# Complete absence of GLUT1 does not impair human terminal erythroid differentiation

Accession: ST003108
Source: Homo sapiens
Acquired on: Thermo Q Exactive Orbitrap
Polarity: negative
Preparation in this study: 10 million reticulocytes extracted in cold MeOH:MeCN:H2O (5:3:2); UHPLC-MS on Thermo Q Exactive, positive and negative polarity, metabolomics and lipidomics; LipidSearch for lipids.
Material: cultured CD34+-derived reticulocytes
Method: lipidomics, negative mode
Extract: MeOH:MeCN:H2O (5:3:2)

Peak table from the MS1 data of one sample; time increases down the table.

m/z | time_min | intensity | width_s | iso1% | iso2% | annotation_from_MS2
967.552 | 3.20 | 1.8e5 | 3 | - | - |
225.025 | 3.20 | 1.7e5 | 4 | - | - |
810.529 | 3.22 | 1.3e8 | 4 | 49 | 14 |
885.549 | 3.22 | 1.6e7 | 3 | 54 | 18 |
747.566 | 3.22 | 2.0e6 | 4 | 53 | 10 |
910.455 | 3.22 | 9.1e5 | 3 | 64 | 19 |
1223.760 | 3.22 | 4.7e5 | 3 | 77 | - |
202.634 | 3.22 | 2.8e5 | 3 | - | - |
849.566 | 3.22 | 2.3e5 | 5 | - | - |
838.987 | 3.22 | 2.1e5 | 3 | - | - |
409.311 | 3.23 | 4.0e6 | 3 | 32 | 5 |
832.511 | 3.23 | 2.3e6 | 4 | 49 | - |
824.545 | 3.23 | 2.2e6 | 4 | 47 | - |
786.530 | 3.23 | 2.1e6 | 3 | 45 | - | PS 36:2, C42H78NO10P [M-H]-
927.470 | 3.23 | 8.4e5 | 4 | 67 | 23 |
734.477 | 3.23 | 6.8e5 | 3 | 44 | - |
926.470 | 3.23 | 6.1e5 | 4 | - | - |
773.534 | 3.23 | 5.8e5 | 6 | 46 | - | PG 36:2, C42H79O10P [M-H]-
911.565 | 3.23 | 4.2e5 | 4 | 70 | - |
848.486 | 3.23 | 3.3e5 | 4 | 40 | - |
797.534 | 3.23 | 2.9e5 | 2 | - | - |
785.581 | 3.23 | 2.6e5 | 4 | 39 | - |
895.506 | 3.23 | 2.3e5 | 4 | 53 | - |
908.498 | 3.23 | 2.1e5 | 4 | 56 | - |
710.477 | 3.24 | 1.6e6 | 3 | 48 | - |
134.893 | 3.24 | 4.4e5 | 18 | - | - |
760.489 | 3.24 | 3.7e5 | 4 | 43 | - |
773.582 | 3.24 | 2.6e5 | 4 | 43 | - |
136.890 | 3.24 | 1.8e5 | 13 | - | - |
813.544 | 3.25 | 4.5e6 | 5 | - | - |
862.560 | 3.25 | 3.4e6 | 4 | 53 | - |
365.342 | 3.25 | 2.7e6 | 4 | 25 | - |
339.326 | 3.25 | 1.9e6 | 2 | 25 | - |
1119.714 | 3.25 | 6.5e5 | 2 | 72 | 37 |
841.535 | 3.25 | 2.0e5 | 2 | 86 | - |
836.544 | 3.26 | 1.7e7 | 5 | 51 | - |
814.559 | 3.26 | 3.2e6 | 4 | 45 | - |
826.560 | 3.26 | 1.1e6 | 7 | - | - |
761.581 | 3.27 | 4.8e7 | 3 | 46 | 12 |
764.551 | 3.27 | 5.0e6 | 3 | 44 | - |
687.542 | 3.27 | 2.9e6 | 3 | 44 | 11 |
888.573 | 3.27 | 1.7e6 | 5 | 45 | - |
737.537 | 3.27 | 1.5e6 | 4 | 42 | 34 |
788.545 | 3.27 | 1.1e6 | 6 | 46 | - |
913.581 | 3.27 | 6.8e5 | 4 | 78 | - |
850.561 | 3.27 | 3.2e5 | 7 | 45 | - |
453.395 | 3.27 | 2.2e5 | 5 | 26 | - |
938.547 | 3.27 | 2.1e5 | 5 | - | - |
736.492 | 3.29 | 3.1e6 | 5 | 48 | - |
787.511 | 3.29 | 7.8e5 | 4 | - | - |
313.078 | 3.29 | 4.6e5 | 9 | - | - |
1207.765 | 3.29 | 3.3e5 | 6 | 79 | - |
723.497 | 3.29 | 2.9e5 | 5 | - | - |
838.559 | 3.30 | 1.8e7 | 5 | 50 | - |
864.576 | 3.30 | 7.0e6 | 5 | 51 | - | C46H80NO8P [M+CH3COO]-
1254.766 | 3.30 | 5.0e6 | 4 | 84 | 38 |
787.597 | 3.30 | 4.6e6 | 4 | - | - |
915.598 | 3.30 | 3.7e6 | 4 | 60 | 20 |
1191.771 | 3.30 | 2.2e6 | 4 | 84 | 37 |
712.492 | 3.30 | 1.7e6 | 4 | 50 | - |
969.609 | 3.30 | 1.1e6 | 4 | - | - |
724.493 | 3.30 | 7.5e5 | 4 | 43 | 10 |
686.477 | 3.30 | 4.7e5 | 5 | 40 | - |
852.576 | 3.30 | 2.9e5 | 6 | 70 | - |
593.122 | 3.30 | 2.8e5 | 4 | - | - |
549.525 | 3.30 | 2.4e5 | 6 | 35 | - |
297.047 | 3.30 | 2.4e5 | 17 | - | - |
840.575 | 3.32 | 7.9e7 | 4 | 51 | 26 |
816.576 | 3.32 | 6.9e7 | 4 | 50 | - |
762.508 | 3.32 | 1.7e7 | 4 | 47 | - | PE 38:6, C43H74NO8P [M-H]-
843.550 | 3.32 | 2.8e6 | 4 | 46 | - |
1227.747 | 3.32 | 1.4e6 | 3 | 80 | - |
802.560 | 3.32 | 1.1e6 | 7 | 64 | - |
1189.756 | 3.32 | 9.7e5 | 6 | 76 | - |
827.561 | 3.32 | 8.7e5 | 4 | 43 | - |
922.579 | 3.32 | 8.2e5 | 4 | 48 | - |
793.533 | 3.32 | 7.8e5 | 4 | 65 | 27 |
750.507 | 3.32 | 7.3e5 | 4 | - | - |
890.590 | 3.32 | 6.8e5 | 6 | 47 | - |
778.561 | 3.32 | 6.1e5 | 4 | 39 | - |
141.016 | 3.32 | 5.4e5 | 7 | - | - |
353.342 | 3.32 | 4.9e5 | 6 | - | - |
1252.751 | 3.32 | 4.8e5 | 4 | 71 | - |
775.597 | 3.32 | 4.0e5 | 4 | - | - |
533.352 | 3.32 | 3.0e5 | 11 | 37 | - |
794.570 | 3.32 | 2.7e5 | 5 | 72 | - |
290.969 | 3.32 | 1.8e5 | 21 | - | - |
738.508 | 3.34 | 8.6e7 | 4 | 45 | 12 |
866.591 | 3.34 | 8.0e6 | 5 | 48 | - |
788.523 | 3.34 | 4.5e6 | 5 | 52 | - |
819.550 | 3.34 | 2.1e6 | 4 | 55 | - |
688.492 | 3.34 | 1.9e6 | 4 | - | - |
869.564 | 3.34 | 2.8e5 | 4 | - | - |
948.593 | 3.34 | 1.8e5 | 6 | - | - |
764.523 | 3.36 | 3.9e7 | 5 | 48 | - |
854.591 | 3.36 | 2.1e6 | 6 | 56 | 14 |
715.511 | 3.36 | 1.9e6 | 5 | - | - |
824.581 | 3.36 | 1.8e6 | 4 | 55 | - |
830.592 | 3.36 | 1.1e6 | 4 | 55 | - | C45H85NO10P-
892.607 | 3.36 | 8.7e5 | 6 | 55 | - |
